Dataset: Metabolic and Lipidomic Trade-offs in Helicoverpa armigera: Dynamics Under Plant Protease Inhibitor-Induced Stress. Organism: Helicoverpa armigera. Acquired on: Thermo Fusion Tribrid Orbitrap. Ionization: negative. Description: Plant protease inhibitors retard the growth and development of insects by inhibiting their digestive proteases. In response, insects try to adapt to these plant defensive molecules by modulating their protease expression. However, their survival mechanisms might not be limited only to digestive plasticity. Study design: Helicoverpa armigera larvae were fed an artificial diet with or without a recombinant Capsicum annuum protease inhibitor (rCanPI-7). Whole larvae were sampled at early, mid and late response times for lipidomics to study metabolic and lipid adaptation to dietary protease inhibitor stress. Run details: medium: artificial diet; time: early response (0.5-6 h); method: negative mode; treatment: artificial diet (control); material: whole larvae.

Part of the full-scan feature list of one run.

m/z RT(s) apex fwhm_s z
590.310 90 1.8e4 9 -
721.164 90 1.4e4 12 -
529.247 90 1.4e4 14 -
669.150 90 1.3e4 14 -
450.263 90 1.0e4 11 -
316.947 92 6.4e4 14 -
403.226 92 6.3e4 14 1
582.342 92 6.3e4 11 1
448.247 92 4.6e4 11 1
384.935 92 4.6e4 16 -
248.960 92 4.4e4 14 -
452.923 92 4.1e4 14 -
494.289 92 3.1e4 12 1
446.906 92 2.9e4 12 -
468.897 92 2.5e4 12 -
310.932 92 2.5e4 14 -
514.893 92 2.2e4 11 -
520.910 92 2.1e4 11 -
604.288 92 1.9e4 14 1
462.879 92 1.7e4 11 -
242.944 92 1.6e4 14 -
481.317 92 1.6e4 27 -
536.884 92 1.4e4 12 -
525.335 92 1.4e4 21 -
275.202 92 1.4e4 9 -
588.898 92 1.4e4 11 -
530.867 92 1.3e4 11 -
516.235 92 1.2e4 12 -
604.872 92 1.2e4 9 -
636.316 92 1.1e4 20 -
582.881 92 1.1e4 9 -
306.919 92 1.1e4 12 -
374.907 92 1.0e4 11 -
442.894 92 1.0e4 7 -
362.941 92 1.0e4 21 -
598.854 92 9.6e3 11 -
510.881 92 9.3e3 7 -
376.262 92 9.2e3 9 -
294.953 92 8.5e3 9 -
275.169 94 5.6e4 14 -
317.212 94 3.2e4 18 1
561.277 94 2.5e4 9 -
361.200 94 1.4e4 9 -
260.874 94 1.2e4 35 -
629.265 94 1.2e4 7 -
367.249 94 9.8e3 11 -
396.891 94 9.1e3 12 -
799.252 95 7.1e4 9 1
493.290 95 5.5e4 11 -
431.221 95 5.5e4 14 -
379.156 95 4.8e4 17 -
619.289 95 4.0e4 18 1
867.239 95 3.3e4 9 -
427.318 95 3.0e4 19 -
679.251 95 2.7e4 12 -
653.248 95 2.3e4 12 -
256.192 95 2.2e4 11 -
747.238 95 2.2e4 12 -
815.226 95 1.9e4 9 -
793.235 95 1.8e4 13 -
861.222 95 1.8e4 9 -
430.245 95 1.4e4 12 -
553.338 95 1.4e4 19 1
721.236 95 1.4e4 12 -
527.232 95 1.0e4 18 -
515.132 95 8.7e3 12 -
269.212 97 6.7e4 31 1
1191.586 97 4.3e4 13 1
544.267 97 3.6e4 15 1
1138.547 97 3.5e4 13 -
725.248 97 2.4e4 15 -
596.263 97 2.2e4 17 -
907.466 97 1.7e4 13 -
323.169 97 1.6e4 22 -
447.143 97 1.5e4 27 -
557.274 97 1.5e4 20 -
438.263 97 1.3e4 13 -
461.255 97 1.1e4 20 -
481.257 97 1.1e4 15 -
695.216 97 1.1e4 22 -
461.312 97 9.8e3 18 -
281.212 97 8.5e3 16 -
313.176 99 3.1e4 15 -
832.445 99 2.3e4 13 -
461.279 99 2.1e4 11 -
445.236 99 1.1e4 17 -
313.165 101 7.0e4 18 1
1116.565 101 6.5e4 11 1
474.282 101 6.2e4 15 -
520.291 101 5.5e4 11 -
1041.544 101 5.5e4 17 1
595.318 101 5.4e4 13 -
1112.608 101 5.0e4 11 1
1092.541 101 3.7e4 13 1
562.340 101 3.2e4 10 -
1160.529 101 3.1e4 18 1
680.306 101 2.8e4 18 1
1063.527 101 2.6e4 20 1
595.327 101 2.3e4 18 -
589.260 101 2.0e4 25 -
520.234 101 1.6e4 20 -
423.276 101 1.5e4 15 -
559.241 101 1.5e4 18 -
1175.477 101 1.4e4 18 -
625.415 101 1.1e4 13 -
1180.595 101 1.1e4 13 -
973.529 101 9.3e3 15 -
1039.503 102 4.4e4 18 1
833.447 102 2.3e4 10 -
1017.521 104 7.3e4 15 1
604.221 104 6.3e4 24 1
1059.568 104 6.1e4 13 1
971.516 104 4.6e4 15 -
645.305 104 4.0e4 17 1
502.294 104 3.9e4 13 1
626.212 104 3.6e4 24 -
552.287 104 3.4e4 17 1
788.510 104 3.3e4 13 -
786.440 104 3.1e4 11 -
1127.555 104 2.9e4 15 1
475.245 104 2.6e4 11 -
277.217 104 2.4e4 18 -
620.193 104 2.2e4 17 -
629.333 104 2.2e4 10 1
619.186 104 1.6e4 20 -
646.277 104 1.5e4 17 -
588.244 104 1.4e4 17 -
692.274 104 1.3e4 15 -
576.296 104 1.2e4 24 -
572.241 104 1.1e4 20 -
1195.542 104 1.1e4 13 -
698.290 105 6.1e4 22 1
558.225 105 4.8e4 22 -
378.250 105 3.1e4 11 -
1107.490 105 3.0e4 18 -
339.254 105 2.7e4 25 -
532.222 105 2.6e4 24 -
579.285 105 2.5e4 15 -
627.431 105 2.5e4 11 -
1101.474 105 2.4e4 13 -
408.312 105 1.5e4 15 -
467.302 105 1.5e4 56 -
656.230 105 1.3e4 22 -
640.228 105 1.3e4 24 -
439.283 105 1.1e4 8 -
1176.478 105 1.1e4 13 -
714.265 105 1.0e4 17 -
816.380 105 9.3e3 10 -
588.256 107 7.9e4 25 -
353.200 107 6.2e4 13 -
520.251 107 5.4e4 13 -
631.516 107 3.6e4 8 -
468.272 107 1.9e4 11 -
400.271 107 1.8e4 11 -
1085.509 107 1.6e4 20 1
688.181 107 1.2e4 24 -
1033.490 107 1.2e4 15 -
926.553 107 1.1e4 10 -
505.201 107 1.1e4 10 -
622.194 107 1.0e4 26 -
858.513 107 9.7e3 11 -
880.494 107 8.5e3 10 -
424.247 109 5.7e4 13 1
880.547 109 2.3e4 8 -
314.968 109 1.3e4 10 -
650.295 109 1.2e4 17 -
380.160 109 1.1e4 27 -
414.171 109 1.1e4 11 -
534.219 109 1.1e4 15 -
444.182 109 1.1e4 10 -
828.248 109 1.0e4 17 -
689.183 109 9.7e3 12 -
377.086 109 8.9e3 24 -
550.315 110 7.8e4 14 1
383.242 110 6.6e4 17 1
524.299 110 5.7e4 12 1
397.227 110 4.0e4 13 -
830.531 110 3.2e4 9 1
441.253 110 2.9e4 15 1
391.237 110 1.7e4 11 -
312.971 110 1.5e4 13 -
418.256 110 1.5e4 9 -
1108.492 110 1.5e4 22 -
541.251 110 1.4e4 12 -
533.288 110 1.2e4 12 -
572.230 110 8.8e3 15 -
473.265 112 3.4e4 15 -
453.322 112 3.1e4 17 1
421.227 112 2.6e4 14 1
766.278 112 2.3e4 24 -
451.229 112 2.2e4 15 -
483.333 112 2.0e4 29 -
580.288 112 1.6e4 18 -
500.184 112 1.5e4 7 -
876.536 112 1.5e4 9 -
583.289 112 1.3e4 17 -
898.518 112 1.2e4 12 -
455.186 112 1.0e4 9 -
323.186 112 1.0e4 16 -
467.288 112 1.0e4 11 -
